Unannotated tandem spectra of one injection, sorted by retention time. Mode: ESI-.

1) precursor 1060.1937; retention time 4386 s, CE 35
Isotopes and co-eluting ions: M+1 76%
Ion m/z | int %
809.2465 | 31.5
810.2426 | 100.0
811.2255 | 28.5

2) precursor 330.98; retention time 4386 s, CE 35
Ion m/z | int %
181.0586 | 6.8
234.8105 | 12.8
286.2133 | 6.0
312.3582 | 20.7
313.3200 | 100.0
314.3633 | 8.2

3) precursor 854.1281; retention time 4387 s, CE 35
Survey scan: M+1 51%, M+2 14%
Ion m/z | int %
558.2108 | 50.9
559.1690 | 51.5
560.1819 | 10.7
603.0958 | 91.2
604.0681 | 22.0
809.2264 | 100.0
810.2111 | 58.1

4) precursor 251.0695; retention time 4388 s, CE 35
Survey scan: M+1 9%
Ion m/z | int %
146.1308 | 19.0
174.1609 | 7.2
179.0608 | 5.8
195.1849 | 4.8
204.9072 | 7.4
206.9497 | 72.0
208.2509 | 35.0
208.9724 | 5.3
222.0422 | 47.0
223.1795 | 100.0
224.1460 | 8.3

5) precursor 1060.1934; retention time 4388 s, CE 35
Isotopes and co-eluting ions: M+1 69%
Ion m/z | int %
809.4188 | 42.4
810.2684 | 100.0
811.2914 | 28.4

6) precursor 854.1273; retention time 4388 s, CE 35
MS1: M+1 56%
Ion m/z | int %
558.2142 | 53.7
559.2142 | 48.2
560.2734 | 14.0
603.1172 | 98.0
604.2091 | 29.2
809.2036 | 100.0
810.2618 | 59.5

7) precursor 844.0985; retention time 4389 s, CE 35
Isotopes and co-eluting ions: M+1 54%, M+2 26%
Ion m/z | int %
593.1740 | 100.0
594.1268 | 36.2

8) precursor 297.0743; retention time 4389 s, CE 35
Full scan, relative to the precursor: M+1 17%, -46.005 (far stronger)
Ion m/z | int %
123.0019 | 4.8
164.7974 | 5.0
183.1124 | 58.3
195.1233 | 4.5
196.9767 | 12.3
210.9273 | 47.5
211.9520 | 4.7
217.0272 | 8.4
224.9594 | 11.6
225.8994 | 12.1
229.0650 | 4.2
235.2558 | 9.4
237.2602 | 14.6
240.2026 | 7.9
252.2392 | 14.3
253.1586 | 87.0
255.0136 | 14.6
261.9812 | 21.2
265.1513 | 6.4
269.3368 | 11.7
279.1981 | 100.0

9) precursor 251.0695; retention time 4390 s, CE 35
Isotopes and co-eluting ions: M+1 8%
Ion m/z | int %
127.1156 | 7.2
168.9921 | 9.3
179.1669 | 6.3
194.2270 | 4.2
194.9358 | 5.1
205.9946 | 13.1
207.0766 | 100.0
208.0318 | 46.8
209.1319 | 11.7
221.1180 | 9.3
222.1767 | 52.5
223.0134 | 50.9
223.9570 | 20.7

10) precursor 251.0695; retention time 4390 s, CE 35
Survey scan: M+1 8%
Ion m/z | int %
105.0158 | 7.8
146.0555 | 5.3
148.9885 | 12.7
165.1048 | 7.9
168.9163 | 4.7
179.0997 | 10.0
180.0449 | 6.6
181.0312 | 6.2
192.9449 | 11.8
194.2219 | 5.2
195.1984 | 7.6
206.1838 | 17.8
207.0924 | 61.3
208.0271 | 77.2
209.0656 | 17.6
222.1900 | 44.6
223.1118 | 100.0
224.1220 | 31.1
235.7379 | 6.3

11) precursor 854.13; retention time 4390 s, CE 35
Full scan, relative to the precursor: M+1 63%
Ion m/z | int %
558.1330 | 51.2
559.2005 | 52.5
560.2339 | 15.2
603.0768 | 89.8
604.1055 | 32.3
809.2501 | 100.0
810.2515 | 71.7

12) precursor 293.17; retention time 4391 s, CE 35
Ion m/z | int %
221.2082 | 39.3
236.1706 | 100.0

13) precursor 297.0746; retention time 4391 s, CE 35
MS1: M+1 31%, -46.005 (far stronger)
Ion m/z | int %
167.0734 | 5.8
183.1170 | 53.0
184.0947 | 20.5
187.1547 | 4.9
193.0524 | 4.4
247.1367 | 6.8
251.1270 | 7.9
253.2755 | 100.0
261.1853 | 10.2
262.0687 | 19.7
279.2982 | 58.8
281.1824 | 7.2

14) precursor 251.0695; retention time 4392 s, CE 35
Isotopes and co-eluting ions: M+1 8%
Ion m/z | int %
148.9997 | 16.7
178.9979 | 23.1
192.9779 | 10.8
193.7699 | 7.4
207.1614 | 60.8
208.1268 | 100.0
208.9494 | 15.7
222.0902 | 70.0
223.1149 | 74.4
236.1073 | 5.7

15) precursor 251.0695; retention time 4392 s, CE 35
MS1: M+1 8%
Ion m/z | int %
149.0316 | 4.6
178.0704 | 4.4
179.0429 | 12.6
195.0885 | 10.0
205.9716 | 22.3
207.0414 | 67.0
208.1060 | 100.0
209.0457 | 36.1
210.0798 | 5.0
222.2095 | 58.4
223.1541 | 79.3
224.1302 | 31.9

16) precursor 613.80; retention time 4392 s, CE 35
Ion m/z | int %
251.0428 | 11.4
252.1680 | 30.5
269.1910 | 7.2
287.2834 | 14.8
361.0183 | 10.2
362.3678 | 37.9
363.3824 | 14.0
452.9507 | 8.8
459.1310 | 10.9
529.2043 | 15.3
541.1480 | 7.2
546.0848 | 12.0
555.1332 | 7.0
567.2614 | 40.4
568.2845 | 43.5
569.1939 | 31.2
570.0894 | 100.0
572.3005 | 9.4
577.2253 | 24.0
592.0247 | 9.2
595.5137 | 16.3
598.7110 | 17.1

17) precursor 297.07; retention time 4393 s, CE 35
Ion m/z | int %
155.0094 | 5.6
166.9818 | 20.1
170.8088 | 11.3
183.0739 | 100.0
183.9948 | 42.8
188.1676 | 8.0
197.0501 | 11.1
197.9916 | 8.9
201.2425 | 12.3
214.1944 | 15.3
233.2390 | 17.8
233.9657 | 5.3
251.1111 | 22.4
253.2272 | 81.9
257.0433 | 4.4
267.2806 | 9.5
268.1944 | 8.9
268.9721 | 7.1
279.3382 | 98.3
281.1175 | 7.3

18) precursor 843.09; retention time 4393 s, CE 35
Ion m/z | int %
591.1774 | 100.0
592.2311 | 36.6
593.2205 | 11.7

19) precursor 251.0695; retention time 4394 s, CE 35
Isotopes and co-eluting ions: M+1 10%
Ion m/z | int %
104.9241 | 4.7
148.9818 | 7.8
165.1476 | 5.7
179.1425 | 9.1
193.1473 | 12.0
206.0672 | 14.9
207.0496 | 64.2
208.1253 | 54.9
209.0552 | 12.1
222.0514 | 24.1
223.1155 | 100.0
224.1699 | 23.4

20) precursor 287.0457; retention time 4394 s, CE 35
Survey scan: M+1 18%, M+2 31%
Ion m/z | int %
251.1283 | 100.0
269.2499 | 4.5

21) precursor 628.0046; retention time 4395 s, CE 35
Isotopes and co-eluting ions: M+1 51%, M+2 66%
Ion m/z | int %
376.9911 | 100.0

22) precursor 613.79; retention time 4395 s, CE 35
Ion m/z | int %
227.0462 | 11.0
267.1142 | 7.4
285.2981 | 10.0
361.8511 | 34.5
385.4195 | 34.3
387.2441 | 8.4
401.1315 | 8.7
405.3733 | 9.4
475.0084 | 24.2
483.3854 | 16.1
507.1266 | 15.3
512.4973 | 8.9
517.3455 | 12.0
528.9625 | 12.6
547.1165 | 54.6
550.3770 | 10.5
562.8864 | 14.2
567.1323 | 9.9
568.2978 | 9.1
569.2105 | 83.5
570.1369 | 100.0
593.5535 | 15.4

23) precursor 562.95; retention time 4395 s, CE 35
Ion m/z | int %
243.0703 | 5.5
274.9647 | 21.2
292.9666 | 41.9
311.0530 | 44.8
449.1305 | 6.8
455.0875 | 4.9
467.1888 | 100.0
491.2363 | 4.3
502.8404 | 4.3
519.2662 | 20.7
520.9666 | 7.9
536.4237 | 4.5
545.1627 | 11.3

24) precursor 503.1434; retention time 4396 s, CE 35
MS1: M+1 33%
Ion m/z | int %
251.1826 | 100.0

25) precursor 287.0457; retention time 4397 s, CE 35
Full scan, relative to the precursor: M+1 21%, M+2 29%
Ion m/z | int %
251.1073 | 100.0

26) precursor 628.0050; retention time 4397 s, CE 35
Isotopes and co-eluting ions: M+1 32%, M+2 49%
Ion m/z | int %
376.9993 | 100.0

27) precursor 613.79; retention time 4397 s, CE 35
Ion m/z | int %
251.2455 | 23.0
271.1202 | 16.5
304.0579 | 38.4
315.1198 | 31.0
359.9866 | 10.2
361.0887 | 53.5
380.8804 | 10.8
443.9196 | 15.9
466.9401 | 14.0
474.3793 | 20.1
500.3167 | 52.5
532.3116 | 9.8
540.7876 | 26.0
550.9678 | 71.9
552.0121 | 17.8
557.1420 | 15.9
567.4430 | 32.9
569.1671 | 100.0
570.1609 | 94.6
589.0695 | 11.1
595.2616 | 58.2
598.2111 | 16.6

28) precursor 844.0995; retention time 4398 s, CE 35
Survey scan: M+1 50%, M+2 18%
Ion m/z | int %
593.1761 | 45.2
594.1575 | 100.0
595.0942 | 93.3

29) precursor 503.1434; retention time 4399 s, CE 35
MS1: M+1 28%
Ion m/z | int %
251.1358 | 100.0
457.1773 | 6.7
467.2964 | 4.2

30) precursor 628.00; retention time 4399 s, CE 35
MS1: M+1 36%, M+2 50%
Ion m/z | int %
376.9849 | 100.0

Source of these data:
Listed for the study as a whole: food metagenome, blank sample
Instrument: LTQ-FT (Thermo Fisher Scientific)
This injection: organism: food metagenome; food: Liquid milk
Dataset: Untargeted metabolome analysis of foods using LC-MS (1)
